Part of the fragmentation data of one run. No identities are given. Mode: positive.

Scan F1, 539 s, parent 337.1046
m/z (Th)	norm. int. [%]
337.1030	100
192.1611	38
142.1283	36
306.2570	32
253.8980	29
326.0706	28
134.9986	27
173.0670	25
291.2527	25
237.1787	25
247.1270	24
213.1325	23
264.0356	22
294.1982	18
313.0539	18
267.1848	16
329.9519	15
295.1707	14

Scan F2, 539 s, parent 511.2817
m/z (Th)	norm. int. [%]
142.9385	100
511.2852	25
239.1760	21
133.0836	18
124.0860	18
469.3750	18
121.0991	17
181.1569	17
287.1620	17
320.8293	16
384.1829	16
508.3603	15
509.3976	15
190.0094	15
384.3349	15
283.1805	14
467.3882	14
203.1438	14

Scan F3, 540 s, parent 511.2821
m/z (Th)	norm. int. [%]
142.9390	100
160.9481	59
511.2821	34
211.1321	23
478.4329	19
487.8118	17
509.5929	15
144.9385	14
373.2343	14
123.0758	13
100.0829	13
215.1803	13
225.1110	13
492.8104	11
387.1963	11
497.3931	11
508.4582	11
509.2564	11

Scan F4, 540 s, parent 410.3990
m/z (Th)	norm. int. [%]
410.3970	100
111.1147	48
170.1137	31
87.0900	30
121.0989	29
367.3394	25
345.2293	25
295.2489	25
141.1250	23
110.0652	22
393.3701	22
213.1612	21
299.0870	21
327.2271	21
155.0211	21
276.1060	20
241.0547	18
204.0825	16

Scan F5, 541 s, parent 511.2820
m/z (Th)	norm. int. [%]
142.9388	100
511.2824	30
160.9513	13
211.1341	10
193.1235	6
83.0834	6
229.1988	6
95.0426	6
128.0767	6
125.9237	6
465.3391	6
271.1271	5
289.1015	5
493.4764	5
223.2355	5
509.4307	5
81.0645	5
119.1053	5

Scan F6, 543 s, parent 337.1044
m/z (Th)	norm. int. [%]
337.1077	100
87.0455	86
193.1984	74
133.0835	63
166.9677	58
193.1182	51
335.1863	48
319.2427	16
131.0707	14

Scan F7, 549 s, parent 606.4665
m/z (Th)	norm. int. [%]
115.1137	100
173.1562	100
214.1542	74
231.2016	65
157.1198	54
269.7213	50
598.4533	44
233.1776	43
603.4920	39
600.4367	34
243.1849	33
369.3511	33
372.2406	32
243.2173	31
604.2073	31
598.9413	30
599.4717	30
603.4154	30

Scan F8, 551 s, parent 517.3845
m/z (Th)	norm. int. [%]
517.3785	100
515.3649	63
321.2811	39
514.4736	28
272.8486	27
369.2354	26
292.2233	22
191.1892	22
195.1429	22
233.1104	21
353.2612	21
235.1289	21
213.1467	19
178.9053	19
190.8980	19
239.0803	19
153.1235	18
211.1372	18

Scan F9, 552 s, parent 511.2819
m/z (Th)	norm. int. [%]
142.9381	100
211.1330	25
194.1279	15
144.9432	10
80.0475	8
125.0564	8
193.1415	8
511.2863	8
213.1467	7
471.3584	7
162.9438	7
193.1256	7
351.3842	7
137.1340	7
181.1191	7
494.4313	7
509.5479	7
105.0677	6

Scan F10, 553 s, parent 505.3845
m/z (Th)	norm. int. [%]
505.3854	100
489.8039	18
132.9845	18
233.0172	15
239.2120	14
462.3075	14
503.3656	13
336.7972	13
177.0909	13
285.8150	12
415.8075	12
311.2948	12
434.3612	12
171.1339	11
377.7830	11
284.9485	10
338.9521	10
503.2526	10

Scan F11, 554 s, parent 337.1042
m/z (Th)	norm. int. [%]
337.1037	100
289.1728	22
279.1200	17
203.0188	15
185.0057	14
173.0144	13
334.7896	11
302.7908	8
185.8883	7
335.1534	5
255.8558	4

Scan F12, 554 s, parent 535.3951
m/z (Th)	norm. int. [%]
535.3961	100
217.0769	42
475.2928	37
364.0736	36
517.3362	34
497.2688	33
533.3915	32
299.7336	29
175.1100	28
195.1318	26
262.2485	26
401.0681	25
415.3544	25
363.1758	24
419.2181	23
307.1302	23
518.3306	22
251.0484	21

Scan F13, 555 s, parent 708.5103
m/z (Th)	norm. int. [%]
708.5092	100
551.3327	68
495.2668	57
663.4537	56
664.4541	56
439.2091	56
705.4904	48
164.9190	46
311.0236	46
151.0739	45
245.8968	44
239.2370	43
255.2456	42
439.3897	42
638.5446	42
384.3731	41
127.1493	40
157.0972	40

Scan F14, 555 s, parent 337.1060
m/z (Th)	norm. int. [%]
337.1037	100
109.1474	21
319.1787	18
257.0369	17
226.2159	16
237.1263	16
190.9007	15
254.8742	13
226.9520	11
251.9122	11

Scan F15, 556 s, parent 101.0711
m/z (Th)	norm. int. [%]
101.0686	100

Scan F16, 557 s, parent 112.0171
m/z (Th)	norm. int. [%]
109.0187	100
101.0077	89
97.0062	87
75.9326	84
100.0132	84
98.9594	69
106.9466	49
104.0857	47
100.0629	17
109.8879	16

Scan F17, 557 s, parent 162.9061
m/z (Th)	norm. int. [%]
76.0401	100
132.9664	75

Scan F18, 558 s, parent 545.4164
m/z (Th)	norm. int. [%]
545.4169	100
261.1454	60
543.3998	27
262.1478	17
471.3413	14
123.0472	13
389.3548	12
352.8093	12
254.2463	10
263.1509	10
283.1099	9
306.8935	9
158.9652	8
389.2999	8
200.8606	8
214.1318	8
377.3358	8
479.3748	8

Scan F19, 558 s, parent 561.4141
m/z (Th)	norm. int. [%]
561.4105	100
559.4987	30
104.0128	24
559.3678	23
135.1162	22
279.1932	22
317.0938	20
133.0972	20
210.1159	20
263.1702	20
184.8877	19
316.2130	19
491.3669	19
559.4614	19
214.9850	18
250.1170	18
324.8938	18
558.4140	18

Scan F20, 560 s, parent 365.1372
m/z (Th)	norm. int. [%]
365.1377	100
185.8913	30
99.0060	28
226.0697	25
326.2242	25
303.2307	25
223.8692	24
173.1271	24
324.7221	23
270.8867	23
271.2423	23
325.2525	22
228.8761	22
81.0683	21
249.1091	21
251.2315	20
185.9211	19
195.9577	19

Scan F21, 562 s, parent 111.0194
m/z (Th)	norm. int. [%]
106.0134	100
97.0064	87

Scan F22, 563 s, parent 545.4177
m/z (Th)	norm. int. [%]
545.4186	100
261.1452	39
411.3746	30
273.1905	17
248.1623	16
421.9035	16
249.1216	15
245.3020	14
294.2764	14
140.0667	14
177.0914	14
480.3834	13
206.8839	13
376.3906	13
496.3566	13
305.2070	13
290.1848	13
500.7465	12

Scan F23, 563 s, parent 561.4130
m/z (Th)	norm. int. [%]
561.4109	100
559.3969	18
158.9668	18
545.5046	15
249.1059	15
255.2300	15
529.3566	15
226.9942	15
397.3746	14
265.2546	13
97.0985	12
281.2667	12
324.2924	11
195.0071	11
167.0655	11
256.8300	11
266.2560	11
544.5004	11

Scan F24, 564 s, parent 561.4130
m/z (Th)	norm. int. [%]
561.4111	100
280.2700	25
298.2809	24
545.5329	19
324.8907	17
137.0947	14
559.3899	13
158.9618	13
538.4565	13
474.2987	13
121.0969	12
364.1692	11
489.3091	11
114.0914	11
90.9842	10
263.1583	10
543.5243	10
542.4681	10

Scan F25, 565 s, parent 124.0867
m/z (Th)	norm. int. [%]
124.0861	100
88.6348	8

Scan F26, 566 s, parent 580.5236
m/z (Th)	norm. int. [%]
562.5189	100
280.2625	54
164.9187	45
563.5245	36
324.2915	34
564.5272	34
279.1621	29
298.2718	26
577.4391	25
308.2976	23
399.2194	21
238.2659	20
255.2765	19
111.1190	18
150.0982	18
248.2468	18
281.2666	18
256.2823	17

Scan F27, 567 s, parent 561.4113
m/z (Th)	norm. int. [%]
561.4100	100
226.9520	18
280.2657	14
275.1256	12
234.2300	12
559.4061	12
522.8582	11
253.2834	10
492.6955	10
158.9624	10
276.1389	9
90.9764	9
320.2877	9
485.7920	9
159.1144	9
300.8222	9
559.3868	9
255.2265	8

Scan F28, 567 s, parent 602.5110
m/z (Th)	norm. int. [%]
602.5105	100
412.3742	35
411.3605	34
413.3773	25
187.0974	21
321.2525	20
184.8922	20
158.9841	18
309.3011	17
169.1220	17
401.2274	16
211.0418	16
287.2962	16
275.1586	15
285.8109	15
537.4272	15
480.4089	14
95.0834	14

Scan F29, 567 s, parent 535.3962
m/z (Th)	norm. int. [%]
535.3959	100
322.8758	14
102.8784	13
90.9783	12
184.9760	12
301.8091	12
173.1478	12
298.9013	12
384.3146	12
241.1935	12
237.1415	11
264.2806	11
522.3492	11
337.0997	11
152.0087	11
365.9080	10
412.3616	10
366.3568	10

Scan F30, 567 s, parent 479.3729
m/z (Th)	norm. int. [%]
479.3707	100
199.1669	30
315.2308	21
140.9006	17
220.1072	17
285.8155	16
362.7207	16
435.3618	16
433.3309	15
329.2042	14
476.3858	14
448.8409	14
203.1378	13
338.1078	13
140.0665	13
452.4956	12
463.3989	12
310.8378	12

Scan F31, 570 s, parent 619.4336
m/z (Th)	norm. int. [%]
619.4324	100
263.1542	68
323.2371	36
395.3857	35
227.2052	31
617.4479	31
311.1537	27
286.8081	26
191.1096	25
288.2475	25
295.0954	25
559.4334	25
125.0960	25
190.9118	25
261.1779	24
296.2645	24
404.7957	24
231.1644	24

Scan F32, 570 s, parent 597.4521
m/z (Th)	norm. int. [%]
411.3611	100
412.3654	40
590.9598	27
97.0593	25
365.1521	23
546.7822	23
195.1070	21
237.1908	21
345.2221	21
183.1018	21
577.4628	21
216.9512	20
529.3610	20
137.0923	19
189.1169	19
191.1289	19
365.3230	19
125.0955	19

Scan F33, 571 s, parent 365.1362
m/z (Th)	norm. int. [%]
365.1349	100
87.0474	58
151.0955	53
184.8918	51
267.1457	48
226.9463	45
98.9763	44
185.8870	44
311.2696	43
363.3576	43
251.2914	43
270.9445	42
140.0997	40
318.8773	40
190.9064	36
323.9954	36
252.8727	35
319.2892	33

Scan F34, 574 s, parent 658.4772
m/z (Th)	norm. int. [%]
401.2285	100
175.1499	64
656.4955	59
476.3794	50
593.4602	50
203.1666	48
564.0894	47
270.2220	46
115.1269	44
233.1578	42
243.1741	42
412.3616	41
217.1917	40
412.4919	40
214.1570	40
655.9592	38
179.1079	38
396.3683	36

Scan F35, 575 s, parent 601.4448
m/z (Th)	norm. int. [%]
411.3604	100
317.1735	69
601.4438	39
277.1774	23
412.3612	22
318.1873	21
378.2981	19
395.3649	19
177.1171	18
599.4374	18
343.2193	16
227.1918	16
245.1494	15
321.1566	15
394.3763	15
124.0858	15
580.5244	14
95.0834	14

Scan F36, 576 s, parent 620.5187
m/z (Th)	norm. int. [%]
617.4388	100
363.2096	94
620.5174	83
283.2773	63
214.1696	57
177.1098	56
366.8330	56
335.2666	55
618.4377	55
301.2157	51
478.4679	50
197.0718	50
309.3013	47
218.9204	46
227.1978	44
301.7369	44
313.2964	44
514.5641	44

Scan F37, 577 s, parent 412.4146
m/z (Th)	norm. int. [%]
410.4676	100
395.4227	94
412.4146	93
124.1167	79
80.9715	77
155.1077	75
183.1150	75
264.2709	74
213.0015	73
164.9802	64
189.0128	64
354.3192	62
379.7877	62
135.0029	59
147.1148	58
235.0369	56
396.4195	51
410.3632	51

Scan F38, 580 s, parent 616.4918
m/z (Th)	norm. int. [%]
411.3621	100
277.1791	47
175.0758	45
614.4799	43
187.1317	42
613.4603	41
412.3687	36
207.1382	34
212.9957	33
579.4847	32
362.2287	32
506.3578	31
152.1092	30
195.1346	30
413.3675	30
161.0966	28
168.0354	26
332.2229	26

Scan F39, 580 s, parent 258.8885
m/z (Th)	norm. int. [%]
90.9751	100
139.1153	22
242.1640	19
243.1239	19
217.1238	18
234.8937	13
243.1673	13

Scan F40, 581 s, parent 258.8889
m/z (Th)	norm. int. [%]
90.9776	100
132.9873	43
197.1199	36
223.1707	36
190.9010	33
91.9729	32
162.9060	30
252.9296	30
237.8926	27
192.9003	24
82.9369	21
209.0456	16
105.0006	8

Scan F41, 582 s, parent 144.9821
m/z (Th)	norm. int. [%]
121.9661	100
144.9810	83
105.9541	14
123.9531	9
122.0372	7
103.9521	4

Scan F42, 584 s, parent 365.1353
m/z (Th)	norm. int. [%]
365.1373	100
227.9536	49
125.1311	29
90.9784	27
90.0668	27
252.8792	26
296.8602	25
298.8535	25
238.8132	25
199.0027	23
229.1377	22
184.8816	22
80.9483	21
197.2203	21
347.2752	20
363.2097	20
226.9552	19
243.2265	19

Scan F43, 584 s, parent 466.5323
m/z (Th)	norm. int. [%]
466.5338	100
101.0698	26
121.0640	23
423.4299	20
265.1898	20
214.2599	19
113.1314	18
353.8081	18
242.2478	17
452.6653	17
111.1148	16
350.8037	16
464.3543	16
382.9212	15
438.8528	14
202.8944	14
284.8152	14
159.9633	14

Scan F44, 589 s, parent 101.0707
m/z (Th)	norm. int. [%]
101.0691	100
101.1078	52
100.5070	31

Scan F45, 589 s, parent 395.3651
m/z (Th)	norm. int. [%]
90.9768	100
148.1198	61
226.9542	61
158.9679	59
227.0062	57
286.1218	57
157.0974	54
105.0678	51
228.9572	51
109.0997	50
201.1624	49
113.1335	48
227.9597	47
159.1147	45
276.0699	42
282.2144	39
371.8418	37
335.0884	34

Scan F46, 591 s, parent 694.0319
m/z (Th)	norm. int. [%]
214.1577	100
173.1529	75
243.1692	52
117.0892	51
115.1103	47
226.9480	40
289.2404	36
116.1109	31
402.1997	30
564.8723	30
691.5107	29
327.7595	29
206.9008	28
301.2189	27
313.2012	27
495.3689	27
685.0193	27
120.9655	26

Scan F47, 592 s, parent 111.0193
m/z (Th)	norm. int. [%]
97.0107	100
88.0039	60
106.0112	41
109.0207	37
101.0098	33
84.8651	31
99.0137	26
97.0631	17
100.8620	12
99.9397	8

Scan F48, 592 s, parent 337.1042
m/z (Th)	norm. int. [%]
337.0998	100
190.9023	69
248.1025	50
184.8949	44
335.1898	37
200.8661	33
196.1105	30
172.9752	28
269.9665	24
301.8817	20
326.7524	4

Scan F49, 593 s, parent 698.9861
m/z (Th)	norm. int. [%]
698.9847	100
696.0073	50
696.5108	40
214.1533	27
119.0837	16
429.2732	16
115.1098	13
173.1535	12
330.7535	12
689.0472	10
243.1802	10
294.9449	10
632.5209	9
226.9517	9
696.6053	9
171.1524	9
256.1644	9
687.4952	9

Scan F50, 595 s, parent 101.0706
m/z (Th)	norm. int. [%]
101.0720	100
101.2997	21
100.8660	16
101.5239	12
101.5620	10
101.3337	7

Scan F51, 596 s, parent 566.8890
m/z (Th)	norm. int. [%]
226.9509	100
362.9317	51
366.8104	34
430.9101	32
432.9758	28
431.9308	24
306.8938	23
393.3823	23
564.8068	22
563.4280	20
240.1638	20
384.8806	20
414.7677	19
469.9013	19
431.9191	18
136.8364	18
502.8976	18
349.1190	17

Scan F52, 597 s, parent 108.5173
m/z (Th)	norm. int. [%]
98.0133	100
96.0064	21
87.0010	19
95.0302	19
107.0139	18
101.9450	17
100.0103	17
88.0238	16
89.0095	14
97.0299	14
97.0122	14
89.9498	12
98.8545	10
101.0018	8
102.8785	6
100.1127	6
99.0751	4

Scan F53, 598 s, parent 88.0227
m/z (Th)	norm. int. [%]
88.0241	100
79.0175	32

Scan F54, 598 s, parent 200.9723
m/z (Th)	norm. int. [%]
200.9734	100
161.9715	82
158.9586	81
176.9744	75
177.9539	61
114.9545	59
156.0972	44
170.9731	42
162.9744	41
135.9438	39
168.9800	37
177.9710	37
156.9827	36
137.9641	35
169.9401	35
141.9504	34
142.9446	34
155.9805	33

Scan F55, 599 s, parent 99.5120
m/z (Th)	norm. int. [%]
97.0094	100
97.0282	71
88.0231	67
88.0034	41
87.0026	31
98.0075	24
79.0166	22
89.0020	18
91.0239	17
76.9345	14
78.9990	10

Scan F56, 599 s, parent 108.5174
m/z (Th)	norm. int. [%]
98.0137	100
87.0010	29
88.0201	28
106.0133	19
97.0115	18
104.0351	17
95.0078	16
105.0127	16
87.0251	15
91.9480	14
88.0033	14
96.0097	14
90.9492	13
77.9976	13
107.0166	13
100.0133	12
99.0000	9
106.1444	6

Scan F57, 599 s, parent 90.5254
m/z (Th)	norm. int. [%]
88.0226	100
79.0157	54
88.0015	10
78.9345	9
77.9994	9

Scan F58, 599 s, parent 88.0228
m/z (Th)	norm. int. [%]
88.0224	100
79.0158	75
78.9963	52

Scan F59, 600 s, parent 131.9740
m/z (Th)	norm. int. [%]
113.9636	100
131.9741	61
111.0196	22
112.0163	8
100.0125	5
101.0110	5
114.9661	5
108.9600	5
99.0134	4
121.0247	3
130.0260	3
120.0244	3
97.9269	3
109.0198	3
113.0152	3
114.1016	3
88.0277	3
112.9560	3

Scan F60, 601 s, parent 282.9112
m/z (Th)	norm. int. [%]
259.8934	100
208.8825	22
190.8759	22
241.8879	21
260.8943	21
200.8721	19
236.8798	14
220.8692	13
261.8972	13
249.9086	13
233.9110	13
227.8907	12
250.9134	12
188.8634	12
264.8799	11
218.8662	11
232.9088	11
277.9036	11

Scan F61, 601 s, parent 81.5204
m/z (Th)	norm. int. [%]
79.0183	100
80.0174	53

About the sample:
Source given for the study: Homo sapiens
Acquired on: maXis
Preparation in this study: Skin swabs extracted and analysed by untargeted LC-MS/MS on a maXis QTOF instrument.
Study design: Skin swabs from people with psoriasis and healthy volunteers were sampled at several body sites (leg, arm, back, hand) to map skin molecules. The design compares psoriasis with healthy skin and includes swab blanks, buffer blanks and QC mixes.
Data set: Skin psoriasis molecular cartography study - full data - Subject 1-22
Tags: Skin, Psoriasis
